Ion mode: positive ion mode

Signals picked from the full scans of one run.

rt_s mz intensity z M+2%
958 640.570 1.6e1 - -
958 100.957 1.3e1 - -
959 540.548 4.9e1 - -
959 630.600 4.6e1 - -
959 616.576 4.5e1 - -
959 586.532 2.9e1 - -
959 589.548 2.8e1 - -
959 525.522 2.2e1 - -
959 532.473 1.9e1 - -
959 507.474 1.6e1 - -
959 662.657 5.0e1 - -
959 638.651 4.4e1 - -
959 614.566 3.4e1 - -
959 542.562 2.8e1 - -
959 577.549 2.7e1 - -
959 563.529 2.7e1 - -
959 661.649 2.2e1 - -
959 464.395 2.1e1 - -
959 714.693 1.9e1 - -
959 129.988 1.8e1 - -
959 712.685 1.6e1 - -
960 574.533 4.2e1 - -
960 534.501 3.9e1 - -
960 586.542 3.2e1 - -
960 158.967 2.6e1 - -
960 689.681 1.7e1 - -
960 170.095 1.4e1 - -
960 581.586 4.2e1 - -
960 595.602 3.1e1 - -
960 631.602 3.0e1 - -
960 698.661 2.5e1 - -
960 500.517 1.9e1 - -
960 511.505 1.7e1 - -
960 553.408 1.0e1 - -
961 229.142 2.6e1 - -
961 617.576 2.5e1 - -
961 215.128 2.3e1 - -
961 679.685 2.2e1 - -
961 643.596 1.9e1 - -
961 712.671 1.4e1 - -
961 671.622 1.4e1 - -
961 711.648 1.3e1 - -
961 715.179 1.2e1 - -
961 582.589 5.3e1 - -
961 565.548 3.9e1 - -
961 633.612 3.7e1 - -
961 553.558 3.0e1 - -
961 686.661 2.8e1 - -
961 603.565 2.5e1 - -
961 494.464 2.3e1 - -
961 398.298 2.0e1 - -
961 730.721 1.9e1 - -
961 442.312 1.8e1 - -
961 217.103 1.4e1 - -
961 519.466 1.3e1 - -
961 530.465 1.1e1 - -
961 102.075 1.1e1 - -
962 607.605 4.6e1 - -
962 588.548 4.5e1 - -
962 644.610 3.9e1 - -
962 660.646 3.8e1 - -
962 243.885 3.2e1 - -
962 546.488 3.1e1 - -
962 684.639 2.2e1 - -
962 140.962 1.2e1 - -
963 567.564 3.8e1 - -
963 508.482 3.2e1 - -
963 226.958 3.0e1 - -
963 496.485 3.0e1 1 -
963 518.457 1.6e1 - -
963 521.479 1.4e1 - -
963 721.583 1.1e1 - -
963 141.986 3.3e1 - -
963 666.685 3.3e1 1 -
963 629.578 2.8e1 - -
963 570.588 2.6e1 - -
963 677.676 2.6e1 - -
963 103.956 2.2e1 - -
963 613.549 1.5e1 - -
963 186.149 1.4e1 - -
963 157.084 1.2e1 - -
964 638.658 4.3e1 - -
964 619.596 4.1e1 - -
964 690.687 3.7e1 - -
964 485.342 2.7e1 - -
964 541.542 2.5e1 - -
964 506.471 2.2e1 - -
964 691.678 1.8e1 - -
964 558.503 1.6e1 - -
964 551.534 3.5e1 - -
964 273.172 3.4e1 - -
964 265.962 2.6e1 - -
964 645.612 2.3e1 - -
964 707.724 1.5e1 - -
964 124.087 1.4e1 - -
964 110.020 1.3e1 - -
964 105.958 1.2e1 - -
964 173.080 1.0e1 - -
965 510.504 3.9e1 - -
965 716.700 2.3e1 - -
965 659.630 1.9e1 - -
965 673.655 1.8e1 - -
965 149.026 1.0e1 - -
966 563.537 3.0e1 - -
966 141.956 2.6e1 - -
966 522.495 4.3e1 - -
966 628.578 3.9e1 - -
966 609.606 3.7e1 - -
966 544.479 1.5e1 - -
967 616.578 4.2e1 - -
967 182.967 4.2e1 - -
967 520.484 2.7e1 - -
967 535.498 2.5e1 - -
967 129.986 2.1e1 - -
967 393.291 1.1e1 - -
967 143.962 4.8e1 - -
967 646.635 4.7e1 - -
967 140.997 2.6e1 - -
967 668.612 2.3e1 - -
967 684.652 2.0e1 - -
967 533.486 1.5e1 - -
967 726.670 1.4e1 - -
967 715.191 1.3e1 - -
967 655.602 1.2e1 - -
968 562.535 5.3e1 - -
968 636.634 4.8e1 - -
968 647.630 2.6e1 - -
968 471.333 2.4e1 - -
968 706.716 2.2e1 - -
968 511.514 1.8e1 - -
968 470.476 1.3e1 - -
968 603.569 2.7e1 - -
968 561.512 1.9e1 - -
968 519.466 1.7e1 - -
968 728.722 1.5e1 - -
969 581.579 4.5e1 - -
969 676.662 3.5e1 - -
969 512.527 2.9e1 - -
969 427.295 2.8e1 - -
969 677.685 2.7e1 - -
969 215.123 2.1e1 - -
969 514.536 2.0e1 - -
969 695.730 1.8e1 - -
969 523.496 1.6e1 - -
969 582.590 5.3e1 - -
969 536.518 4.0e1 - -
969 591.562 4.0e1 - -
969 560.518 3.5e1 - -
969 605.583 3.4e1 - -
969 229.145 2.9e1 - -
969 485.349 2.3e1 - -
969 626.658 2.0e1 - -
969 625.644 1.9e1 - -
969 182.189 1.8e1 - -
969 744.752 1.7e1 - -
969 217.106 1.5e1 - -
969 687.660 1.3e1 - -
970 610.621 5.0e1 - -
970 593.584 4.2e1 - -
970 658.632 3.8e1 - -
970 565.547 3.6e1 - -
970 621.614 3.5e1 - -
970 546.497 2.8e1 - -
970 732.744 2.2e1 - -
970 693.690 1.9e1 - -
970 492.460 1.4e1 - -
970 666.691 2.8e1 - -
970 690.679 2.8e1 - -
970 573.516 2.1e1 - -
970 545.479 1.5e1 - -
971 678.684 4.1e1 - -
971 619.608 3.9e1 - -
971 631.596 3.3e1 - -
971 563.528 2.8e1 - -
971 597.607 2.6e1 - -
971 679.698 2.4e1 - -
971 673.647 2.2e1 - -
971 141.988 2.1e1 - -
971 730.732 1.8e1 - -
971 740.709 1.7e1 - -
971 630.589 4.8e1 - -
971 588.554 4.7e1 - -
971 674.664 3.8e1 - -
971 265.963 3.8e1 - -
971 526.540 3.6e1 - -
971 539.535 2.9e1 - -
971 686.667 2.2e1 - -
971 689.662 2.1e1 - -
971 599.524 2.1e1 - -
971 712.677 2.0e1 - -
971 619.456 1.3e1 - -
972 184.986 4.3e1 - -
972 413.275 3.4e1 - -
972 637.633 2.9e1 - -
972 182.965 2.8e1 - -
972 496.492 2.8e1 - -
972 691.682 2.4e1 - -
972 698.666 2.2e1 - -
972 472.489 1.0e1 - -
972 538.538 5.0e1 - -
